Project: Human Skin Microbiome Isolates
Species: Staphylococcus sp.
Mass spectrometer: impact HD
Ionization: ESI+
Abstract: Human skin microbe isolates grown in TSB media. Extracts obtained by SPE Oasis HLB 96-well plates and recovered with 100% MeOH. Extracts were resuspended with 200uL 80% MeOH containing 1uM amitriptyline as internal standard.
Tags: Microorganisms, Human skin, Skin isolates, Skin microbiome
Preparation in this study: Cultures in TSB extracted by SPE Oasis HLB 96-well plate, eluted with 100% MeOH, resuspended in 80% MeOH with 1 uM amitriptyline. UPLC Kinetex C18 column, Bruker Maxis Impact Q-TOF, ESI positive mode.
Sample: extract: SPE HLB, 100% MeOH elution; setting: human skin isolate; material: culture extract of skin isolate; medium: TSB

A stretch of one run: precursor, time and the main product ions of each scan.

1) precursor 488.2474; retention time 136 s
strong (>30%): 120.0529 147.0518 217.1159 244.1136 245.1139 341.1722
medium (5-30%): 70.0292 86.0631 126.0270 129.0757 130.0233 183.1282 197.1096 211.1254 218.1188 227.0854 342.1749 488.2470

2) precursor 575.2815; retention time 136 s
strong (>30%): 120.0527 217.1154 226.1015 229.1380 245.1127 331.1516 428.2082
medium (5-30%): 70.0293 185.0713 213.1053 216.0799 217.0647 312.1807 350.1285 376.1818 429.2114 514.2831 575.2816

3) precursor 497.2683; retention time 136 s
strong (>30%): 127.0593 155.0577 230.0966
medium (5-30%): 70.0294 129.0756 133.0348 156.0591 213.0691 231.0998 244.1499
weak (<5%): 86.0632 110.0419 128.0622 167.0596 240.1545 244.1133 250.1406 497.2695

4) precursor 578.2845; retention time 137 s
strong (>30%): 120.0527 217.1151 226.1016 229.1378 245.1129 331.1508 428.2082
medium (5-30%): 70.0293 185.0713 203.0832 268.1157 312.1808 332.1171 350.1285 376.1820 429.2111 514.2855 575.2809

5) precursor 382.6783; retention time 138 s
strong (>30%): 167.0590 183.1284 195.0565 196.0409 217.1157 244.1497 286.1629
medium (5-30%): 70.0292 129.0753 147.0881 169.1109 178.0285 197.1084 211.1259 226.1380 229.1377 245.1531 272.1221

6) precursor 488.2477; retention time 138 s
strong (>30%): 120.0527 147.0518 183.1284 217.1155 244.1134 245.1144 341.1722 342.1753
medium (5-30%): 70.0293 86.0635 104.0224 129.0754 130.0227 201.0868 211.1257 260.1456 357.2039 488.2477

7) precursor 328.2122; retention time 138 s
strong (>30%): 70.0294 86.0634 116.0420 183.1286 185.1442
medium (5-30%): 72.0453 84.0477 110.0415 117.0451 120.0528 129.0753 213.1416 229.1378
weak (<5%): 87.0667 114.0628 169.1115 186.1477 211.1259

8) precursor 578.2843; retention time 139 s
strong (>30%): 120.0527 217.1136 229.1378 245.1129 314.1596 331.1511 428.2083
medium (5-30%): 70.0292 185.0714 226.1016 230.1411 268.1160 312.1808 332.1177 350.1292 376.1823 429.2114 514.2842

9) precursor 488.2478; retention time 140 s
strong (>30%): 120.0525 147.0518 183.1281 217.1157 244.1134 245.1140 341.1721 342.1748
medium (5-30%): 70.0294 104.0225 129.0754 130.0231 201.0863 211.1258 229.0836 260.1456 357.2036 488.2482

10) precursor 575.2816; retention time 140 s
strong (>30%): 120.0527 217.1110 229.1377 245.1130 314.1599 331.1513 428.2083
medium (5-30%): 70.0293 185.0716 226.1012 235.1021 266.1103 312.1802 332.1167 363.1691 376.1821 514.2842 575.2809

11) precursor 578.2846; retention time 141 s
strong (>30%): 217.1047 229.1379 314.1597 331.1512 376.1819 428.2076
medium (5-30%): 70.0292 120.0527 185.0718 226.1017 235.1024 245.1125 266.1104 312.1804 332.1168 350.1289 363.1694 514.2835

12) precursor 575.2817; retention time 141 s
strong (>30%): 120.0527 217.1058 229.1382 245.1129 314.1599 331.1508 363.1690 376.1823 428.2085
medium (5-30%): 70.0294 110.0420 185.0715 226.1013 235.1027 266.1110 312.1808 332.1176 514.2850

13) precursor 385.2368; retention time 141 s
strong (>30%): 70.0293 147.0882 167.0590 178.0284 195.0568 196.0408 217.1156 244.1498
medium (5-30%): 84.0110 84.0474 110.0419 120.0529 129.0753 130.0597 183.1282 185.0713 226.1381 264.1200

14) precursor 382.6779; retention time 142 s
strong (>30%): 167.0590 195.0567 196.0410 217.1155 244.1498
medium (5-30%): 70.0292 102.0244 129.0754 130.0596 147.0882 178.0285 185.0714 213.0688 226.1378 245.1528 259.0602 264.1202 272.1216

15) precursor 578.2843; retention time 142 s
strong (>30%): 120.0526 217.1035 226.1018 229.1380 235.1024 245.1130 266.1102 314.1598 331.1510 363.1687 376.1816 428.2084
medium (5-30%): 70.0292 185.0714 312.1809 332.1176 350.1287 429.2111

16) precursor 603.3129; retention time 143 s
strong (>30%): 244.1135
medium (5-30%): 136.0497 147.0517 169.1113 197.1089 233.1118 245.1164 261.1094 407.1861 504.2427 603.3125
weak (<5%): 70.0293 130.0229 198.1109 227.0858 360.1830 408.1882 457.2397

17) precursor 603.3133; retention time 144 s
strong (>30%): 244.1136
medium (5-30%): 136.0497 147.0518 169.1114 197.1088 227.0856 233.1122 245.1165 261.1088 407.1862 504.2420 603.3130
weak (<5%): 70.0296 130.0231 198.1113 360.1832 408.1893 457.2396

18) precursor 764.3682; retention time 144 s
strong (>30%): 217.1159 244.1500 277.0721 488.2829 700.3674 764.3666
medium (5-30%): 196.0411 213.0696 226.1376 245.1145 245.1535 259.0598 489.2859 493.2085 521.2027 682.3565 701.3707 746.3543

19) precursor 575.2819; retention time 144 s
strong (>30%): 70.0294 120.0527 217.1102 226.1016 230.0966 245.1128 314.1598 331.1510 428.2081
medium (5-30%): 110.0419 215.1207 229.1377 231.0996 235.1022 266.1102 363.1688 429.2108 575.2805

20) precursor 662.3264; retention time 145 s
strong (>30%): 244.1134 306.1083 391.2018
medium (5-30%): 147.0517 203.0843 221.0858 227.0864 245.1165 249.0833 307.1115 314.1592 392.2043 419.1977 420.2010 662.3267
weak (<5%): 217.1005 226.1012 278.1122

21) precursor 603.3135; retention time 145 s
strong (>30%): 244.1136
medium (5-30%): 70.0294 136.0498 147.0518 169.1113 197.1089 227.0859 233.1122 245.1167 261.1090 407.1857 504.2423 603.3127
weak (<5%): 130.0231 198.1117 342.1717 360.1830 408.1886

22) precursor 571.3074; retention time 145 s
strong (>30%): 215.1212 230.0969
medium (5-30%): 70.0293 120.0530 133.0345 197.1090 213.0689 216.1239 217.1152 226.1023 231.1000 243.1185 244.1185 245.1131 329.1720 331.1511 428.2084
weak (<5%): 129.0760

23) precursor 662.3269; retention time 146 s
strong (>30%): 244.1136 306.1081 391.2011
medium (5-30%): 136.0497 147.0517 155.0577 203.0838 217.1007 221.0859 245.1163 249.0827 307.1109 314.1602 392.2038 419.1975 420.2005 435.2187 662.3260

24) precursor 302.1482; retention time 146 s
strong (>30%): 70.0293 130.0236 136.0495 147.0518 169.1113 197.1089 227.0858 233.1121 244.1133
medium (5-30%): 72.0452 84.0110 86.0632 98.0286 115.0580 129.0752 137.0493 159.0679 261.1090

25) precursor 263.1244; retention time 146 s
strong (>30%): 120.0527
medium (5-30%): 70.0293 103.0238 116.0421 121.0564
weak (<5%): 84.0471 86.0635 93.0374 110.0418 129.0745 136.0486 160.0894 170.0464

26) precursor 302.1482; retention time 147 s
strong (>30%): 70.0294 84.0113 130.0232 136.0498 147.0519 169.1113 197.1086 227.0854 233.1123 244.1137
medium (5-30%): 72.0454 84.0470 98.0292 110.0414 115.0578 129.0752 137.0497 261.1087

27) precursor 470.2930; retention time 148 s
strong (>30%): 147.0517 155.0577 169.1112 183.1283 211.1257 357.2038
medium (5-30%): 70.0292 86.0634 127.0593 129.0753 130.0229 197.1086 226.1377 244.1497 254.1351 260.1458 302.1584 470.2924

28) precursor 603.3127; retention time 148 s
strong (>30%): 244.1136
medium (5-30%): 70.0291 129.0758 136.0495 147.0519 169.1114 197.1089 217.1006 227.0859 233.1116 245.1159 261.1086 314.1599 407.1857 603.3129
weak (<5%): 171.0543 360.1835 504.2416

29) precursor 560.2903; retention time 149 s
strong (>30%): 203.0839 217.1006 231.0810
medium (5-30%): 70.0292 86.0636 129.0755 155.0581 171.0544 218.1039 232.0845 330.1924
weak (<5%): 127.0597 140.0452 183.1286 185.0714 199.0882 204.0869 244.1136

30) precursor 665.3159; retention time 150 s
strong (>30%): 203.0836 229.1014 300.1436
medium (5-30%): 70.0294 136.0499 171.0546 201.1045 204.0871 207.0939 217.1008 230.1037 244.1139 301.1463 314.1603 366.1586 435.2188 662.3253 663.3254
